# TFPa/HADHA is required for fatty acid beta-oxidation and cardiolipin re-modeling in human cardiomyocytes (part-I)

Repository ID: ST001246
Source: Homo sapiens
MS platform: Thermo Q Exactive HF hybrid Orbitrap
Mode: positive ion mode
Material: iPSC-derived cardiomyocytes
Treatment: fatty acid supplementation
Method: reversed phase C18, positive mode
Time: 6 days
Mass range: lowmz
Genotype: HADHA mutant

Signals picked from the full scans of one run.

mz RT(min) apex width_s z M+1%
694.7181 7.42 1.5e5 4 1 64
198.1767 7.43 2.1e5 3 - -
640.5877 7.44 1.7e6 5 1 55
214.0801 7.44 9.6e5 16 - -
214.0707 7.44 2.3e5 6 - -
661.5169 7.44 2.2e5 3 1 17
605.5499 7.44 2.0e5 3 - -
666.6035 7.45 3.6e5 5 1 47
142.0040 7.45 1.9e5 22 - -
671.5602 7.45 3.7e5 6 1 44
686.5851 7.47 2.3e5 5 - -
132.1383 7.48 7.1e5 29 - -
692.6666 7.48 3.9e5 5 1 50
812.6967 7.48 2.5e5 5 1 47
948.7619 7.48 2.4e5 4 1 51
580.6028 7.48 2.4e5 3 1 40
706.6826 7.48 2.0e5 3 - -
210.0842 7.48 1.9e5 2 - -
735.7339 7.48 1.4e6 5 1 63
749.7495 7.48 6.8e5 5 1 58
130.1614 7.48 4.8e5 4 - -
834.6796 7.48 4.8e5 4 - -
269.2263 7.48 3.1e5 6 1 30
728.5691 7.48 2.9e5 4 1 47
158.1539 7.48 2.0e5 11 - -
721.7176 7.48 1.8e5 3 - -
196.1795 7.49 1.5e5 4 - -
835.6831 7.51 2.1e5 5 - -
213.2286 7.51 1.6e5 5 - -
723.7338 7.52 2.4e5 4 1 51
604.6026 7.52 1.1e6 5 1 41
709.7184 7.52 3.3e5 4 1 64
279.1735 7.52 1.9e5 4 - -
342.1677 7.53 1.6e5 3 - -
419.3155 7.53 1.6e5 6 - -
632.6335 7.54 8.2e5 4 1 42
606.6183 7.54 6.8e5 5 1 45
628.6002 7.54 2.4e5 5 1 45
693.7232 7.54 1.6e5 3 - -
214.0330 7.55 1.9e5 8 - -
